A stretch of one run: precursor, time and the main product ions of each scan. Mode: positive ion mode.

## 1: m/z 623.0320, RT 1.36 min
| m/z | rel. int. |
|---|---|
| 289.926 | 58 |
| 291.922 | 39 |
| 331.940 | 101 |
| 351.947 | 64 |
| 353.940 | 43 |
| 393.960 | 185 |
| 413.969 | 139 |
| 415.963 | 122 |
| 455.980 | 156 |
| 457.977 | 55 |
| 475.988 | 204 |
| 477.984 | 345 |
| 478.984 | 41 |
| 540.003 | 949 |
| 541.004 | 112 |
| 558.014 | 300 |
| 559.017 | 47 |
| 623.032 | 999 |

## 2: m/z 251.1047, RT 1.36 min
| m/z | rel. int. |
|---|---|
| 98.984 | 33 |
| 107.043 | 27 |
| 121.029 | 29 |
| 128.023 | 28 |
| 130.025 | 24 |
| 135.037 | 25 |
| 136.040 | 26 |
| 139.005 | 25 |
| 145.068 | 25 |
| 147.048 | 31 |
| 152.007 | 107 |
| 162.057 | 36 |
| 165.018 | 58 |
| 167.890 | 42 |
| 176.044 | 29 |
| 178.015 | 69 |
| 179.022 | 433 |
| 180.025 | 76 |
| 183.034 | 83 |
| 192.032 | 89 |
| 192.080 | 44 |
| 201.037 | 25 |
| 203.910 | 68 |
| 206.098 | 31 |
| 210.044 | 999 |
| 211.045 | 55 |
| 212.039 | 26 |
| 219.040 | 27 |
| 220.054 | 470 |
| 221.059 | 45 |
| 222.058 | 47 |
| 228.915 | 28 |
| 234.048 | 66 |
| 234.929 | 27 |

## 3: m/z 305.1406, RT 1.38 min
| m/z | rel. int. |
|---|---|
| 74.016 | 53 |
| 109.025 | 62 |
| 118.048 | 55 |
| 123.044 | 155 |
| 125.021 | 88 |
| 133.029 | 51 |
| 135.045 | 128 |
| 145.064 | 117 |
| 148.082 | 75 |
| 149.009 | 53 |
| 151.041 | 76 |
| 157.069 | 77 |
| 165.063 | 87 |
| 166.995 | 52 |
| 167.076 | 98 |
| 175.001 | 51 |
| 247.051 | 52 |
| 257.050 | 55 |
| 267.102 | 75 |
| 303.126 | 100 |
| 303.159 | 53 |
| 305.143 | 999 |

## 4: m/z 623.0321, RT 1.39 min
| m/z | rel. int. |
|---|---|
| 287.932 | 36 |
| 289.925 | 54 |
| 329.944 | 35 |
| 331.940 | 91 |
| 333.937 | 38 |
| 351.948 | 74 |
| 353.943 | 44 |
| 393.960 | 158 |
| 413.968 | 119 |
| 415.963 | 121 |
| 455.981 | 160 |
| 457.979 | 59 |
| 475.988 | 181 |
| 477.984 | 334 |
| 478.982 | 39 |
| 540.003 | 862 |
| 541.006 | 104 |
| 558.016 | 277 |
| 559.015 | 45 |
| 623.032 | 999 |

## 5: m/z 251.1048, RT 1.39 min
| m/z | rel. int. |
|---|---|
| 93.026 | 25 |
| 103.008 | 25 |
| 105.005 | 25 |
| 105.027 | 25 |
| 123.032 | 26 |
| 125.023 | 24 |
| 130.995 | 31 |
| 131.043 | 22 |
| 134.957 | 24 |
| 135.031 | 23 |
| 136.983 | 26 |
| 150.089 | 30 |
| 160.083 | 25 |
| 165.020 | 34 |
| 167.889 | 24 |
| 174.957 | 30 |
| 179.023 | 322 |
| 180.026 | 37 |
| 181.019 | 25 |
| 183.030 | 91 |
| 184.941 | 24 |
| 192.034 | 145 |
| 203.914 | 67 |
| 204.109 | 40 |
| 204.922 | 42 |
| 204.990 | 29 |
| 210.044 | 999 |
| 211.046 | 65 |
| 212.036 | 28 |
| 219.043 | 39 |
| 220.054 | 441 |
| 221.057 | 66 |
| 231.087 | 27 |
| 233.070 | 27 |
| 234.048 | 52 |
| 251.107 | 202 |

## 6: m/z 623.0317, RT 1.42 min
| m/z | rel. int. |
|---|---|
| 287.931 | 38 |
| 289.927 | 62 |
| 329.944 | 40 |
| 331.938 | 102 |
| 351.948 | 83 |
| 353.942 | 48 |
| 393.961 | 196 |
| 413.968 | 116 |
| 415.964 | 102 |
| 455.981 | 185 |
| 457.976 | 55 |
| 475.987 | 202 |
| 477.984 | 338 |
| 478.982 | 43 |
| 540.004 | 849 |
| 541.005 | 107 |
| 558.014 | 286 |
| 623.033 | 999 |

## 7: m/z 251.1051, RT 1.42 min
| m/z | rel. int. |
|---|---|
| 93.025 | 53 |
| 95.004 | 29 |
| 96.016 | 24 |
| 98.983 | 31 |
| 105.030 | 25 |
| 113.021 | 25 |
| 121.026 | 33 |
| 128.022 | 27 |
| 135.032 | 64 |
| 143.033 | 24 |
| 147.046 | 32 |
| 149.060 | 24 |
| 152.009 | 59 |
| 153.018 | 55 |
| 160.077 | 27 |
| 165.018 | 39 |
| 172.084 | 27 |
| 177.066 | 29 |
| 178.017 | 37 |
| 179.022 | 352 |
| 180.026 | 54 |
| 181.016 | 24 |
| 183.030 | 73 |
| 187.093 | 26 |
| 192.031 | 254 |
| 203.026 | 60 |
| 203.913 | 59 |
| 204.921 | 40 |
| 205.110 | 25 |
| 210.044 | 999 |
| 211.050 | 86 |
| 216.083 | 24 |
| 220.054 | 538 |
| 221.056 | 89 |
| 234.048 | 36 |
| 251.104 | 264 |

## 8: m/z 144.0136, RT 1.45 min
| m/z | rel. int. |
|---|---|
| 80.003 | 34 |
| 85.975 | 32 |
| 95.962 | 21 |
| 111.981 | 240 |
| 112.990 | 999 |
| 113.994 | 68 |
| 114.986 | 25 |
| 126.000 | 156 |
| 127.999 | 25 |
| 144.014 | 280 |

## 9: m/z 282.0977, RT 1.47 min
| m/z | rel. int. |
|---|---|
| 109.025 | 73 |
| 110.031 | 310 |
| 111.034 | 41 |
| 122.030 | 43 |
| 123.041 | 999 |
| 124.050 | 323 |
| 135.048 | 38 |
| 136.041 | 44 |
| 137.049 | 111 |
| 139.060 | 76 |
| 145.012 | 39 |
| 147.054 | 116 |
| 148.063 | 56 |
| 149.060 | 41 |
| 159.085 | 53 |
| 165.054 | 51 |
| 167.065 | 51 |
| 177.086 | 65 |
| 178.062 | 40 |
| 179.067 | 38 |
| 188.076 | 55 |
| 189.067 | 88 |
| 189.101 | 64 |
| 195.034 | 53 |
| 195.085 | 46 |
| 205.067 | 82 |
| 220.965 | 38 |
| 221.114 | 85 |
| 222.124 | 62 |
| 223.071 | 61 |
| 233.048 | 44 |
| 249.117 | 54 |
| 253.094 | 74 |
| 265.125 | 40 |
| 280.135 | 55 |
| 280.174 | 91 |

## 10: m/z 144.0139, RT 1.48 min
| m/z | rel. int. |
|---|---|
| 80.003 | 46 |
| 85.975 | 24 |
| 86.977 | 22 |
| 91.010 | 21 |
| 98.985 | 34 |
| 111.982 | 305 |
| 112.990 | 999 |
| 113.994 | 108 |
| 126.000 | 207 |
| 127.004 | 31 |
| 144.013 | 191 |

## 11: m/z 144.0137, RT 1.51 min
| m/z | rel. int. |
|---|---|
| 80.004 | 33 |
| 84.965 | 46 |
| 85.973 | 46 |
| 97.964 | 35 |
| 98.985 | 37 |
| 111.982 | 376 |
| 112.990 | 999 |
| 113.993 | 50 |
| 126.000 | 243 |
| 144.013 | 213 |

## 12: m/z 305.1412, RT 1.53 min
| m/z | rel. int. |
|---|---|
| 93.027 | 53 |
| 95.006 | 59 |
| 113.019 | 48 |
| 123.042 | 47 |
| 124.043 | 57 |
| 134.024 | 56 |
| 138.051 | 50 |
| 143.050 | 80 |
| 146.031 | 44 |
| 146.069 | 49 |
| 147.046 | 48 |
| 151.041 | 57 |
| 154.987 | 47 |
| 161.065 | 80 |
| 165.060 | 47 |
| 170.070 | 43 |
| 186.068 | 46 |
| 193.063 | 50 |
| 211.109 | 48 |
| 223.068 | 46 |
| 227.152 | 48 |
| 258.060 | 52 |
| 260.110 | 46 |
| 263.885 | 54 |
| 273.988 | 55 |
| 303.121 | 46 |
| 305.141 | 999 |

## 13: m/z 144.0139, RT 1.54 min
| m/z | rel. int. |
|---|---|
| 70.947 | 25 |
| 81.012 | 28 |
| 84.966 | 26 |
| 85.975 | 36 |
| 98.056 | 23 |
| 98.985 | 44 |
| 111.982 | 433 |
| 112.990 | 999 |
| 113.994 | 71 |
| 114.988 | 30 |
| 126.000 | 281 |
| 127.006 | 39 |
| 144.013 | 281 |

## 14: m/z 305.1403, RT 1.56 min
| m/z | rel. int. |
|---|---|
| 93.027 | 116 |
| 106.047 | 49 |
| 110.026 | 43 |
| 118.046 | 78 |
| 120.051 | 45 |
| 122.038 | 49 |
| 123.042 | 91 |
| 123.081 | 59 |
| 125.025 | 49 |
| 147.046 | 91 |
| 154.053 | 49 |
| 157.054 | 68 |
| 161.048 | 70 |
| 162.954 | 46 |
| 172.085 | 66 |
| 179.045 | 53 |
| 184.941 | 44 |
| 187.003 | 85 |
| 190.041 | 51 |
| 191.078 | 50 |
| 201.063 | 72 |
| 202.060 | 45 |
| 215.014 | 46 |
| 227.153 | 49 |
| 230.100 | 46 |
| 231.103 | 71 |
| 234.982 | 52 |
| 245.105 | 72 |
| 288.164 | 45 |
| 305.141 | 999 |

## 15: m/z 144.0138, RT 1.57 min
| m/z | rel. int. |
|---|---|
| 81.005 | 21 |
| 84.966 | 31 |
| 98.985 | 30 |
| 111.982 | 341 |
| 112.990 | 999 |
| 113.996 | 58 |
| 114.987 | 43 |
| 126.001 | 244 |
| 144.014 | 273 |

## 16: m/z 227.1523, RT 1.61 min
| m/z | rel. int. |
|---|---|
| 68.984 | 50 |
| 79.007 | 81 |
| 82.020 | 41 |
| 83.004 | 102 |
| 83.041 | 65 |
| 86.020 | 40 |
| 93.024 | 51 |
| 95.006 | 410 |
| 97.023 | 53 |
| 99.000 | 153 |
| 99.039 | 59 |
| 100.070 | 999 |
| 101.074 | 68 |
| 105.030 | 50 |
| 107.046 | 71 |
| 108.041 | 75 |
| 109.025 | 221 |
| 115.017 | 67 |
| 121.026 | 83 |
| 121.061 | 45 |
| 122.063 | 41 |
| 123.043 | 69 |
| 128.919 | 41 |
| 133.031 | 53 |
| 135.045 | 61 |
| 137.061 | 51 |
| 138.987 | 50 |
| 147.048 | 53 |
| 150.057 | 68 |
| 152.078 | 46 |
| 167.079 | 42 |
| 174.953 | 103 |
| 184.944 | 78 |
| 187.005 | 42 |

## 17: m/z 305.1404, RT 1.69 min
| m/z | rel. int. |
|---|---|
| 93.027 | 49 |
| 97.023 | 46 |
| 105.031 | 52 |
| 109.025 | 76 |
| 118.048 | 122 |
| 119.052 | 58 |
| 121.061 | 98 |
| 133.067 | 59 |
| 134.059 | 44 |
| 147.010 | 47 |
| 148.044 | 75 |
| 149.031 | 50 |
| 159.050 | 89 |
| 175.047 | 64 |
| 193.097 | 45 |
| 200.136 | 66 |
| 203.077 | 46 |
| 204.112 | 59 |
| 215.093 | 53 |
| 258.097 | 49 |
| 263.888 | 72 |
| 303.125 | 77 |
| 305.141 | 999 |

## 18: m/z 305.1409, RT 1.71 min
| m/z | rel. int. |
|---|---|
| 109.023 | 35 |
| 118.048 | 151 |
| 119.016 | 31 |
| 121.029 | 33 |
| 124.040 | 35 |
| 135.044 | 35 |
| 136.047 | 46 |
| 144.049 | 34 |
| 158.064 | 33 |
| 170.985 | 41 |
| 175.049 | 34 |
| 188.082 | 31 |
| 253.068 | 34 |
| 303.124 | 63 |
| 303.164 | 40 |
| 305.141 | 999 |

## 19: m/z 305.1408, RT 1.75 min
| m/z | rel. int. |
|---|---|
| 95.006 | 65 |
| 99.038 | 62 |
| 107.046 | 90 |
| 118.048 | 230 |
| 121.026 | 56 |
| 123.042 | 49 |
| 139.001 | 50 |
| 143.048 | 96 |
| 147.045 | 52 |
| 173.084 | 50 |
| 174.981 | 60 |
| 189.063 | 47 |
| 190.061 | 45 |
| 192.950 | 47 |
| 218.099 | 65 |
| 232.096 | 44 |
| 290.162 | 44 |
| 303.121 | 70 |
| 305.141 | 999 |

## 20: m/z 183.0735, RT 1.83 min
| m/z | rel. int. |
|---|---|
| 70.998 | 97 |
| 79.007 | 226 |
| 81.025 | 114 |
| 82.019 | 49 |
| 84.983 | 50 |
| 90.904 | 97 |
| 91.011 | 203 |
| 93.025 | 61 |
| 95.007 | 165 |
| 95.043 | 306 |
| 97.022 | 999 |
| 98.026 | 123 |
| 99.002 | 136 |
| 107.046 | 65 |
| 109.025 | 126 |
| 109.060 | 125 |
| 111.040 | 60 |
| 113.923 | 120 |
| 116.940 | 77 |
| 117.029 | 62 |
| 118.904 | 75 |
| 119.047 | 149 |
| 123.043 | 402 |
| 124.046 | 67 |
| 125.022 | 750 |
| 126.022 | 55 |
| 127.038 | 77 |
| 131.939 | 114 |
| 136.917 | 81 |
| 137.062 | 178 |
| 138.982 | 53 |
| 147.049 | 69 |
| 155.072 | 49 |
| 165.062 | 55 |
| 167.045 | 77 |
| 174.956 | 106 |

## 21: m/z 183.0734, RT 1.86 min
| m/z | rel. int. |
|---|---|
| 67.004 | 49 |
| 68.985 | 50 |
| 71.000 | 68 |
| 79.007 | 86 |
| 81.023 | 118 |
| 82.019 | 49 |
| 85.019 | 48 |
| 91.010 | 139 |
| 93.028 | 146 |
| 95.008 | 91 |
| 95.042 | 200 |
| 97.022 | 999 |
| 97.926 | 62 |
| 98.024 | 37 |
| 99.002 | 170 |
| 101.020 | 31 |
| 105.005 | 80 |
| 105.030 | 69 |
| 107.009 | 72 |
| 109.024 | 163 |
| 109.060 | 96 |
| 113.019 | 48 |
| 113.926 | 93 |
| 116.936 | 61 |
| 117.032 | 57 |
| 118.904 | 52 |
| 119.047 | 80 |
| 123.043 | 301 |
| 125.022 | 507 |
| 126.026 | 28 |
| 131.938 | 126 |
| 136.918 | 31 |
| 137.061 | 128 |
| 138.982 | 65 |
| 147.050 | 46 |
| 165.058 | 45 |

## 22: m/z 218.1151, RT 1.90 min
| m/z | rel. int. |
|---|---|
| 69.023 | 52 |
| 85.019 | 72 |
| 91.009 | 52 |
| 93.026 | 114 |
| 95.008 | 79 |
| 95.042 | 192 |
| 97.025 | 188 |
| 99.002 | 999 |
| 100.006 | 93 |
| 109.024 | 285 |
| 109.061 | 65 |
| 115.015 | 60 |
| 119.048 | 56 |
| 121.027 | 65 |
| 123.042 | 405 |
| 125.022 | 240 |
| 125.057 | 50 |
| 127.037 | 206 |
| 130.030 | 51 |
| 137.062 | 287 |
| 138.064 | 51 |
| 141.058 | 180 |
| 143.037 | 89 |
| 144.049 | 192 |
| 147.047 | 128 |
| 150.936 | 49 |
| 152.975 | 57 |
| 155.074 | 197 |
| 156.108 | 50 |
| 161.042 | 62 |
| 161.063 | 59 |
| 165.061 | 106 |
| 174.078 | 47 |
| 183.072 | 363 |
| 198.068 | 55 |

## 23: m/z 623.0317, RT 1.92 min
| m/z | rel. int. |
|---|---|
| 289.925 | 42 |
| 331.940 | 70 |
| 351.948 | 73 |
| 353.944 | 38 |
| 393.961 | 177 |
| 413.968 | 91 |
| 415.964 | 99 |
| 455.981 | 143 |
| 457.975 | 39 |
| 475.988 | 182 |
| 477.984 | 308 |
| 478.984 | 36 |
| 540.003 | 823 |
| 541.005 | 96 |
| 558.014 | 283 |
| 623.032 | 999 |

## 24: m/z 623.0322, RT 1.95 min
| m/z | rel. int. |
|---|---|
| 289.928 | 52 |
| 331.940 | 102 |
| 351.947 | 66 |
| 353.943 | 41 |
| 373.953 | 39 |
| 393.962 | 182 |
| 413.969 | 121 |
| 415.964 | 124 |
| 455.980 | 181 |
| 457.977 | 50 |
| 475.988 | 194 |
| 477.983 | 351 |
| 478.982 | 51 |
| 540.003 | 915 |
| 541.005 | 106 |
| 558.013 | 288 |
| 559.017 | 42 |
| 623.032 | 999 |

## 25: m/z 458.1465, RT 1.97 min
| m/z | rel. int. |
|---|---|
| 104.998 | 41 |
| 109.025 | 54 |
| 110.032 | 90 |
| 122.035 | 158 |
| 123.040 | 48 |
| 125.022 | 76 |
| 139.059 | 109 |
| 144.015 | 42 |
| 163.044 | 61 |
| 165.060 | 50 |
| 167.057 | 45 |
| 185.070 | 41 |
| 191.099 | 46 |
| 223.076 | 40 |
| 247.029 | 45 |
| 251.074 | 75 |
| 251.110 | 78 |
| 253.092 | 593 |
| 254.097 | 104 |
| 255.100 | 103 |
| 257.055 | 70 |
| 257.085 | 60 |
| 267.086 | 44 |
| 281.090 | 999 |
| 282.091 | 208 |
| 283.090 | 63 |
| 291.040 | 57 |
| 299.103 | 75 |
| 314.072 | 374 |
| 315.076 | 310 |
| 316.084 | 89 |
| 327.162 | 44 |
| 327.974 | 39 |
| 455.144 | 45 |
| 458.151 | 212 |

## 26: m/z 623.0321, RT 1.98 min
| m/z | rel. int. |
|---|---|
| 269.918 | 39 |
| 289.926 | 48 |
| 331.939 | 81 |
| 351.947 | 74 |
| 353.943 | 47 |
| 393.961 | 165 |
| 413.969 | 97 |
| 415.964 | 111 |
| 455.980 | 140 |
| 457.978 | 57 |
| 475.988 | 174 |
| 477.983 | 321 |
| 478.984 | 42 |
| 540.003 | 844 |
| 541.005 | 96 |
| 558.014 | 297 |
| 559.016 | 38 |
| 623.032 | 999 |

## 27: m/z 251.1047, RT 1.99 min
| m/z | rel. int. |
|---|---|
| 109.062 | 28 |
| 125.999 | 22 |
| 135.033 | 33 |
| 152.011 | 29 |
| 165.017 | 45 |
| 178.015 | 31 |
| 179.023 | 354 |
| 180.027 | 46 |
| 183.031 | 138 |
| 186.910 | 23 |
| 192.031 | 235 |
| 203.912 | 30 |
| 204.920 | 99 |
| 210.045 | 999 |
| 211.048 | 153 |
| 212.046 | 20 |
| 219.047 | 38 |
| 220.053 | 534 |
| 221.057 | 68 |
| 234.046 | 64 |
| 234.924 | 20 |
| 251.103 | 233 |

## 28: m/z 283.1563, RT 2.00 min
| m/z | rel. int. |
|---|---|
| 80.008 | 73 |
| 95.006 | 89 |
| 96.016 | 70 |
| 97.021 | 129 |
| 107.046 | 127 |
| 108.918 | 66 |
| 109.026 | 67 |
| 110.032 | 366 |
| 113.020 | 105 |
| 119.046 | 109 |
| 121.064 | 158 |
| 122.033 | 191 |
| 123.041 | 999 |
| 124.047 | 327 |
| 133.026 | 73 |
| 135.043 | 116 |
| 137.023 | 80 |
| 137.047 | 176 |
| 143.049 | 80 |
| 144.015 | 126 |
| 145.066 | 72 |
| 147.045 | 64 |
| 149.062 | 88 |
| 161.064 | 110 |
| 163.082 | 119 |
| 165.061 | 138 |
| 173.070 | 79 |
| 178.006 | 68 |
| 187.088 | 87 |
| 189.101 | 66 |
| 191.082 | 74 |
| 196.072 | 66 |
| 221.115 | 120 |
| 253.090 | 129 |
| 281.089 | 93 |
| 281.117 | 112 |

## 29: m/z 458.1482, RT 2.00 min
| m/z | rel. int. |
|---|---|
| 99.001 | 40 |
| 110.031 | 82 |
| 114.984 | 32 |
| 122.034 | 230 |
| 123.039 | 68 |
| 124.046 | 42 |
| 165.060 | 39 |
| 166.049 | 36 |
| 167.057 | 39 |
| 176.055 | 30 |
| 178.094 | 36 |
| 217.108 | 33 |
| 220.108 | 33 |
| 221.118 | 31 |
| 225.056 | 37 |
| 241.093 | 35 |
| 242.084 | 36 |
| 251.076 | 49 |
| 253.092 | 390 |
| 254.094 | 89 |
| 255.098 | 78 |
| 257.070 | 32 |
| 259.089 | 31 |
| 262.128 | 38 |
| 281.089 | 999 |
| 282.094 | 92 |
| 283.092 | 87 |
| 314.072 | 400 |
| 315.082 | 347 |
| 316.078 | 68 |
| 458.147 | 279 |

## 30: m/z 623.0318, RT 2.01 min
| m/z | rel. int. |
|---|---|
| 289.927 | 57 |
| 331.939 | 93 |
| 351.948 | 52 |
| 393.961 | 160 |
| 413.969 | 132 |
| 415.964 | 118 |
| 455.980 | 179 |
| 457.976 | 57 |
| 475.988 | 209 |
| 477.984 | 359 |
| 478.985 | 46 |
| 540.003 | 902 |
| 541.005 | 117 |
| 558.014 | 305 |
| 623.032 | 999 |

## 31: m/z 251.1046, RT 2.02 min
| m/z | rel. int. |
|---|---|
| 98.984 | 26 |
| 126.000 | 23 |
| 135.030 | 39 |
| 136.040 | 24 |
| 145.067 | 34 |
| 148.954 | 25 |
| 152.007 | 33 |
| 162.058 | 23 |
| 165.015 | 55 |
| 177.061 | 22 |
| 178.014 | 36 |
| 179.022 | 428 |
| 180.026 | 55 |
| 183.030 | 168 |
| 186.906 | 22 |
| 192.032 | 209 |
| 203.912 | 23 |
| 204.919 | 32 |
| 210.045 | 999 |
| 211.048 | 99 |
| 212.039 | 82 |
| 219.051 | 36 |
| 220.054 | 715 |
| 221.056 | 65 |
| 222.054 | 23 |
| 234.048 | 54 |
| 249.142 | 31 |

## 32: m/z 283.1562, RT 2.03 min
| m/z | rel. int. |
|---|---|
| 81.020 | 66 |
| 95.006 | 69 |
| 107.012 | 78 |
| 107.047 | 80 |
| 109.025 | 115 |
| 110.031 | 445 |
| 111.006 | 70 |
| 119.048 | 68 |
| 122.032 | 128 |
| 123.042 | 999 |
| 124.048 | 652 |
| 125.022 | 148 |
| 125.056 | 89 |
| 131.048 | 70 |
| 133.060 | 62 |
| 135.046 | 264 |
| 137.049 | 87 |
| 139.063 | 82 |
| 144.013 | 175 |
| 145.067 | 88 |
| 149.062 | 84 |
| 159.085 | 115 |
| 161.061 | 113 |
| 162.060 | 94 |
| 163.083 | 62 |
| 167.038 | 68 |
| 167.063 | 89 |
| 173.061 | 76 |
| 175.046 | 64 |
| 176.081 | 67 |
| 177.090 | 60 |
| 187.084 | 71 |
| 204.089 | 107 |
| 221.115 | 101 |
| 247.106 | 67 |
| 253.090 | 140 |

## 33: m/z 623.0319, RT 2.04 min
| m/z | rel. int. |
|---|---|
| 287.931 | 40 |
| 289.928 | 42 |
| 331.939 | 95 |
| 351.948 | 65 |
| 353.941 | 47 |
| 373.954 | 44 |
| 393.961 | 160 |
| 413.967 | 104 |
| 415.963 | 110 |
| 455.980 | 169 |
| 457.975 | 53 |
| 475.989 | 183 |
| 477.984 | 332 |
| 540.003 | 861 |
| 541.004 | 113 |
| 558.015 | 293 |
| 623.032 | 999 |

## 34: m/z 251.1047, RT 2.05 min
| m/z | rel. int. |
|---|---|
| 98.983 | 28 |
| 109.024 | 28 |
| 135.031 | 29 |
| 152.007 | 26 |
| 165.017 | 39 |
| 178.015 | 36 |
| 179.023 | 429 |
| 180.026 | 27 |
| 183.029 | 198 |
| 192.032 | 144 |
| 204.916 | 27 |
| 210.044 | 999 |
| 211.047 | 96 |
| 212.042 | 61 |
| 219.050 | 28 |
| 220.054 | 671 |
| 221.058 | 52 |
| 222.048 | 24 |
| 233.061 | 24 |
| 234.045 | 28 |

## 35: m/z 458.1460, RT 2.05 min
| m/z | rel. int. |
|---|---|
| 80.997 | 40 |
| 110.034 | 58 |
| 114.981 | 33 |
| 122.033 | 251 |
| 123.041 | 69 |
| 124.046 | 85 |
| 139.064 | 59 |
| 149.048 | 46 |
| 163.066 | 58 |
| 167.059 | 47 |
| 197.057 | 26 |
| 205.097 | 25 |
| 215.103 | 48 |
| 221.116 | 47 |
| 223.074 | 43 |
| 225.057 | 36 |
| 249.119 | 28 |
| 251.077 | 51 |
| 251.106 | 64 |
| 252.110 | 37 |
| 253.091 | 561 |
| 254.093 | 39 |
| 255.086 | 27 |
| 263.077 | 65 |
| 267.099 | 31 |
| 281.089 | 999 |
| 282.091 | 151 |
| 283.085 | 97 |
| 290.075 | 25 |
| 314.071 | 343 |
| 315.078 | 294 |
| 316.072 | 71 |
| 317.076 | 32 |
| 430.146 | 34 |
| 439.175 | 27 |
| 458.148 | 287 |

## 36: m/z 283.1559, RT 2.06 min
| m/z | rel. int. |
|---|---|
| 89.015 | 152 |
| 93.028 | 55 |
| 95.007 | 81 |
| 95.043 | 87 |
| 107.045 | 140 |
| 109.024 | 195 |
| 109.059 | 55 |
| 110.031 | 575 |
| 119.045 | 58 |
| 121.029 | 110 |
| 122.034 | 136 |
| 123.041 | 999 |
| 124.049 | 378 |
| 125.057 | 57 |
| 131.051 | 91 |
| 133.031 | 81 |
| 133.068 | 91 |
| 137.049 | 85 |
| 143.051 | 74 |
| 144.014 | 143 |
| 147.046 | 99 |
| 149.062 | 128 |
| 153.021 | 72 |
| 161.065 | 88 |
| 165.062 | 114 |
| 167.071 | 106 |
| 169.023 | 57 |
| 177.059 | 67 |
| 187.084 | 67 |
| 191.077 | 69 |
| 203.078 | 55 |
| 207.075 | 58 |
| 221.120 | 55 |
| 223.069 | 86 |
| 253.093 | 203 |
| 281.087 | 111 |

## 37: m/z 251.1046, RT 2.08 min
| m/z | rel. int. |
|---|---|
| 91.011 | 26 |
| 125.999 | 31 |
| 135.032 | 34 |
| 146.039 | 29 |
| 152.007 | 33 |
| 162.060 | 23 |
| 165.019 | 33 |
| 178.014 | 68 |
| 179.023 | 548 |
| 180.028 | 40 |
| 183.031 | 152 |
| 184.035 | 26 |
| 192.033 | 230 |
| 193.033 | 41 |
| 210.044 | 999 |
| 211.046 | 90 |
| 212.041 | 38 |
| 219.046 | 37 |
| 220.054 | 651 |
| 221.056 | 91 |
| 222.049 | 25 |
| 234.046 | 55 |
| 251.102 | 131 |

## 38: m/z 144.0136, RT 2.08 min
| m/z | rel. int. |
|---|---|
| 70.945 | 33 |
| 80.002 | 33 |
| 85.974 | 22 |
| 96.964 | 48 |
| 111.981 | 427 |
| 112.989 | 999 |
| 113.993 | 35 |
| 114.984 | 36 |
| 126.000 | 233 |
| 127.001 | 30 |
| 128.026 | 49 |
| 144.014 | 300 |

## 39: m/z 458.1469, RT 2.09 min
| m/z | rel. int. |
|---|---|
| 110.034 | 65 |
| 118.049 | 57 |
| 122.033 | 284 |
| 123.040 | 135 |
| 137.047 | 36 |
| 139.063 | 65 |
| 141.057 | 36 |
| 144.011 | 28 |
| 147.049 | 39 |
| 165.063 | 31 |
| 167.061 | 96 |
| 215.100 | 130 |
| 219.100 | 41 |
| 221.112 | 54 |
| 223.078 | 31 |
| 226.065 | 34 |
| 229.082 | 44 |
| 239.064 | 34 |
| 249.109 | 36 |
| 251.075 | 39 |
| 251.105 | 75 |
| 253.091 | 424 |
| 254.096 | 63 |
| 263.076 | 32 |
| 265.091 | 30 |
| 267.104 | 30 |
| 281.088 | 999 |
| 282.091 | 111 |
| 283.090 | 41 |
| 307.145 | 31 |
| 314.071 | 363 |
| 315.077 | 265 |
| 316.076 | 67 |
| 399.200 | 34 |
| 456.197 | 34 |
| 458.144 | 170 |

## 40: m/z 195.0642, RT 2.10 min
| m/z | rel. int. |
|---|---|
| 79.009 | 41 |
| 83.015 | 41 |
| 91.010 | 57 |
| 93.026 | 24 |
| 105.029 | 42 |
| 107.010 | 34 |
| 108.999 | 25 |
| 109.022 | 21 |
| 110.031 | 185 |
| 119.047 | 25 |
| 123.004 | 90 |
| 128.035 | 25 |
| 132.922 | 77 |
| 135.050 | 38 |
| 136.040 | 21 |
| 138.031 | 999 |
| 139.034 | 71 |
| 149.062 | 25 |
| 150.062 | 24 |
| 150.936 | 91 |
| 151.010 | 26 |
| 173.953 | 24 |
| 195.061 | 291 |

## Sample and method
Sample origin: Pseudo-nitzschia multistriata
Acquired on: impact HD
Study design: and exo-metabolomes of different Pseudo-nitzschia multistriata diatom strains were profiled by LC-MS/MS. Cell pellets (endometabolome) and culture medium extracts (exometabolome) from many strains were analysed, together with medium blanks and QC runs.
Extract: methanol; C18 solid phase extraction
Material: culture supernatant (exometabolome)
Data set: Pseudo-nitzschia multistriata
MassIVE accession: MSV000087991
